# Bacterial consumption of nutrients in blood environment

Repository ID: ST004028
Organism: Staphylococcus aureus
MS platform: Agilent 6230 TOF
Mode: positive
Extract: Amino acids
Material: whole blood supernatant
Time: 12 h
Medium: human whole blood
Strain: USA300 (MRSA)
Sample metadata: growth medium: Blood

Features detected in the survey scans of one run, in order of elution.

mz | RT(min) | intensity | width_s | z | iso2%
159.073 | 17.29 | 6.7e3 | 7 | - | -
241.094 | 17.32 | 3.5e4 | 11 | - | -
170.078 | 17.32 | 1.2e4 | 51 | - | -
281.122 | 17.32 | 6.6e3 | 8 | - | -
127.045 | 17.37 | 3.3e4 | 27 | - | -
223.095 | 17.37 | 1.7e4 | 17 | - | -
232.105 | 17.37 | 1.4e4 | 37 | - | -
216.085 | 17.37 | 7.5e3 | 8 | - | -
224.104 | 17.37 | 6.9e3 | 14 | - | -
249.096 | 17.39 | 1.2e4 | 6 | - | -
200.050 | 17.40 | 1.2e4 | 18 | - | -
219.139 | 17.40 | 6.9e3 | 13 | - | -
204.024 | 17.42 | 9.5e3 | 25 | - | -
319.138 | 17.42 | 8.2e3 | 38 | - | -
328.968 | 17.42 | 8.1e3 | 50 | - | -
115.551 | 17.42 | 6.4e3 | 71 | - | -
276.090 | 17.44 | 8.5e3 | 6 | - | -
133.558 | 17.44 | 7.2e3 | 167 | - | -
147.002 | 17.44 | 6.7e3 | 48 | - | -
254.103 | 17.45 | 7.4e3 | 6 | - | -
109.535 | 17.47 | 6.9e3 | 21 | - | -
182.991 | 17.49 | 1.8e4 | 396 | - | -
337.056 | 17.50 | 1.1e4 | 48 | - | -
113.049 | 17.50 | 8.4e3 | 56 | - | -
104.060 | 17.50 | 7.5e3 | 24 | - | -
218.149 | 17.50 | 6.9e3 | 53 | - | -
203.062 | 17.52 | 1.9e4 | 33 | - | -
273.083 | 17.52 | 1.0e4 | 6 | - | -
276.086 | 17.52 | 9.2e3 | 14 | - | -
315.025 | 17.52 | 8.3e3 | 7 | - | -
313.158 | 17.52 | 7.4e3 | 34 | - | -
285.108 | 17.54 | 1.2e4 | 22 | - | -
281.122 | 17.54 | 7.2e3 | 6 | - | -
316.978 | 17.54 | 6.4e3 | 10 | - | -
277.177 | 17.54 | 6.3e3 | 34 | - | -
241.090 | 17.55 | 3.2e4 | 15 | - | -
295.142 | 17.55 | 1.2e4 | 8 | - | -
307.118 | 17.55 | 1.1e4 | 8 | - | -
236.101 | 17.55 | 8.5e3 | 6 | - | -
175.029 | 17.55 | 8.0e3 | 13 | - | -
362.977 | 17.55 | 6.9e3 | 14 | - | -
212.103 | 17.57 | 6.9e3 | 5 | - | -
209.185 | 17.59 | 7.6e3 | 21 | - | -
216.083 | 17.59 | 7.1e3 | 6 | - | -
159.005 | 17.60 | 1.6e4 | 21 | - | -
199.123 | 17.60 | 8.7e3 | 10 | - | -
311.034 | 17.62 | 1.3e4 | 8 | - | -
192.078 | 17.62 | 9.2e3 | 9 | - | -
266.108 | 17.62 | 6.3e3 | 11 | - | -
281.129 | 17.64 | 8.4e3 | 5 | - | -
112.555 | 17.65 | 1.4e4 | 7 | - | -
280.158 | 17.65 | 6.3e3 | 9 | - | -
251.116 | 17.67 | 2.0e4 | 50 | - | -
314.000 | 17.67 | 9.9e3 | 48 | - | -
62.025 | 17.67 | 9.3e3 | 377 | - | -
321.028 | 17.67 | 8.1e3 | 110 | - | -
189.065 | 17.67 | 7.7e3 | 6 | - | -
254.102 | 17.69 | 7.8e3 | 10 | - | -
319.135 | 17.69 | 7.4e3 | 8 | - | -
399.244 | 17.70 | 7.5e3 | 33 | - | -
146.575 | 17.70 | 7.2e3 | 56 | - | -
127.032 | 17.72 | 3.4e4 | 31 | - | -
127.069 | 17.72 | 3.1e4 | 31 | - | -
205.052 | 17.72 | 1.3e4 | 99 | - | -
235.107 | 17.72 | 1.1e4 | 7 | - | -
223.099 | 17.74 | 1.9e4 | 69 | - | -
235.101 | 17.74 | 1.2e4 | 22 | - | -
249.099 | 17.75 | 1.3e4 | 21 | - | -
212.106 | 17.75 | 7.0e3 | 19 | - | -
241.094 | 17.77 | 3.3e4 | 6 | - | -
246.064 | 17.77 | 2.1e4 | 166 | - | -
295.145 | 17.77 | 1.5e4 | 14 | - | -
293.169 | 17.77 | 1.1e4 | 10 | - | -
195.097 | 17.79 | 3.3e4 | 73 | - | -
302.973 | 17.79 | 8.4e3 | 39 | - | -
204.022 | 17.79 | 8.3e3 | 15 | - | -
175.030 | 17.79 | 7.8e3 | 19 | - | -
369.066 | 17.79 | 6.7e3 | 77 | - | -
322.184 | 17.80 | 1.8e4 | 108 | - | -
104.100 | 17.80 | 1.5e4 | 7 | - | -
172.088 | 17.80 | 9.8e3 | 24 | - | -
209.184 | 17.80 | 7.1e3 | 27 | - | -
263.180 | 17.80 | 6.4e3 | 9 | - | -
285.109 | 17.82 | 1.3e4 | 38 | - | -
203.059 | 17.84 | 1.8e4 | 8 | - | -
171.089 | 17.84 | 1.7e4 | 56 | - | -
254.107 | 17.84 | 7.7e3 | 15 | - | -
279.101 | 17.87 | 1.2e4 | 6 | - | -
277.100 | 17.87 | 1.0e4 | 11 | - | -
178.125 | 17.87 | 8.7e3 | 5 | - | -
362.975 | 17.87 | 6.7e3 | 8 | - | -
159.008 | 17.89 | 1.6e4 | 30 | - | -
142.072 | 17.89 | 9.9e3 | 37 | - | -
204.125 | 17.90 | 9.7e3 | 145 | - | -
234.110 | 17.90 | 9.5e3 | 20 | - | -
352.959 | 17.90 | 6.8e3 | 7 | - | -
200.051 | 17.92 | 1.3e4 | 15 | - | -
192.078 | 17.92 | 9.5e3 | 13 | - | -
213.108 | 17.94 | 1.6e4 | 35 | - | -
279.099 | 17.94 | 1.2e4 | 12 | - | -
199.084 | 17.94 | 8.9e3 | 10 | - | -
352.955 | 17.94 | 7.7e3 | 45 | - | -
266.108 | 17.94 | 6.9e3 | 26 | - | -
149.579 | 17.95 | 1.1e4 | 130 | - | -
281.124 | 17.95 | 8.4e3 | 19 | - | -
307.121 | 17.97 | 1.2e4 | 95 | - | -
218.146 | 17.97 | 6.8e3 | 26 | - | -
219.127 | 17.97 | 6.6e3 | 8 | - | -
262.088 | 17.99 | 1.2e4 | 43 | - | -
84.995 | 17.99 | 1.2e4 | 8 | - | -
328.969 | 17.99 | 8.3e3 | 128 | - | -
327.076 | 18.00 | 1.1e4 | 295 | - | -
276.086 | 18.00 | 9.2e3 | 4 | - | -
252.992 | 18.00 | 6.6e3 | 13 | - | -
490.226 | 18.00 | 6.3e3 | 67 | - | -
293.109 | 18.02 | 1.8e4 | 16 | - | -
224.108 | 18.02 | 7.2e3 | 17 | - | -
176.140 | 18.02 | 7.2e3 | 123 | - | -
399.240 | 18.02 | 7.0e3 | 8 | - | -
362.978 | 18.02 | 6.7e3 | 17 | - | -
182.104 | 18.04 | 2.5e4 | 70 | - | -
313.994 | 18.04 | 9.7e3 | 15 | - | -
268.124 | 18.04 | 8.9e3 | 195 | - | -
228.098 | 18.05 | 2.5e4 | 84 | - | -
178.123 | 18.05 | 8.4e3 | 11 | - | -
76.037 | 18.07 | 1.8e4 | 209 | - | -
170.078 | 18.07 | 1.3e4 | 54 | - | -
200.048 | 18.07 | 1.2e4 | 9 | - | -
233.075 | 18.09 | 1.4e4 | 7 | - | -
234.111 | 18.09 | 1.1e4 | 20 | - | -
199.128 | 18.09 | 8.6e3 | 67 | - | -
216.081 | 18.09 | 7.6e3 | 8 | - | -
189.062 | 18.09 | 7.4e3 | 8 | - | -
234.113 | 18.10 | 1.1e4 | 9 | - | -
172.087 | 18.10 | 9.8e3 | 23 | - | -
319.138 | 18.10 | 8.7e3 | 56 | - | -
254.111 | 18.10 | 8.0e3 | 10 | - | -
237.222 | 18.10 | 6.5e3 | 43 | - | -
337.058 | 18.14 | 9.8e3 | 17 | - | -
277.104 | 18.14 | 8.9e3 | 14 | - | -
178.126 | 18.14 | 8.7e3 | 12 | - | -
127.046 | 18.15 | 3.2e4 | 27 | - | -
198.114 | 18.15 | 2.4e4 | 306 | - | -
294.015 | 18.15 | 7.6e3 | 55 | - | -
276.091 | 18.19 | 8.8e3 | 12 | - | -
302.973 | 18.19 | 7.5e3 | 11 | - | -
270.115 | 18.22 | 1.1e4 | 18 | - | -
276.086 | 18.22 | 8.9e3 | 16 | - | -
246.122 | 18.24 | 1.3e4 | 193 | - | -
233.076 | 18.25 | 1.6e4 | 17 | - | -
232.107 | 18.25 | 1.4e4 | 16 | - | -
130.535 | 18.25 | 1.1e4 | 262 | - | -
204.023 | 18.25 | 7.4e3 | 8 | - | -
399.242 | 18.25 | 6.6e3 | 26 | - | -
262.088 | 18.27 | 1.3e4 | 33 | - | -
224.103 | 18.27 | 7.8e3 | 17 | - | -
127.047 | 18.29 | 3.1e4 | 10 | - | -
281.128 | 18.29 | 9.0e3 | 14 | - | -
323.172 | 18.29 | 7.0e3 | 6 | - | -
228.096 | 18.30 | 2.4e4 | 17 | - | -
104.105 | 18.30 | 1.5e4 | 104 | - | -
199.124 | 18.30 | 8.7e3 | 7 | - | -
327.147 | 18.32 | 6.7e3 | 10 | - | -
241.092 | 18.34 | 3.3e4 | 56 | - | -
115.044 | 18.34 | 3.0e4 | 72 | - | -
277.107 | 18.34 | 9.3e3 | 9 | - | -
312.152 | 18.34 | 6.8e3 | 14 | - | -
218.149 | 18.34 | 6.5e3 | 32 | - | -
213.109 | 18.35 | 1.5e4 | 20 | - | -
266.107 | 18.35 | 7.0e3 | 16 | - | -
293.171 | 18.37 | 1.3e4 | 29 | - | -
279.100 | 18.37 | 1.2e4 | 11 | - | -
212.104 | 18.37 | 8.1e3 | 18 | - | -
147.000 | 18.37 | 6.9e3 | 9 | - | -
295.211 | 18.39 | 1.7e4 | 163 | - | -
399.246 | 18.39 | 8.0e3 | 75 | - | -
127.068 | 18.40 | 3.1e4 | 30 | - | -
262.091 | 18.40 | 1.3e4 | 9 | - | -
142.070 | 18.40 | 1.0e4 | 26 | - | -
199.127 | 18.40 | 8.9e3 | 50 | - | -
315.029 | 18.40 | 8.9e3 | 37 | - | -
270.112 | 18.42 | 1.4e4 | 83 | - | -
280.161 | 18.42 | 8.6e3 | 23 | - | -
287.092 | 18.44 | 1.4e4 | 193 | - | -
281.132 | 18.44 | 9.6e3 | 6 | - | -
315.024 | 18.44 | 9.5e3 | 12 | - | -
209.184 | 18.44 | 6.9e3 | 13 | - | -
233.073 | 18.45 | 1.6e4 | 10 | - | -
159.009 | 18.45 | 1.6e4 | 6 | - | -
337.054 | 18.45 | 1.1e4 | 61 | - | -
232.103 | 18.47 | 1.2e4 | 9 | - | -
199.085 | 18.47 | 1.0e4 | 31 | - | -
273.084 | 18.47 | 9.2e3 | 25 | - | -
250.177 | 18.47 | 6.3e3 | 35 | - | -
276.992 | 18.47 | 6.3e3 | 38 | - | -
236.112 | 18.49 | 8.6e3 | 11 | - | -
154.072 | 18.49 | 6.9e3 | 43 | - | -
171.090 | 18.50 | 1.8e4 | 42 | - | -
329.158 | 18.50 | 6.6e3 | 15 | - | -
311.030 | 18.52 | 1.5e4 | 52 | - | -
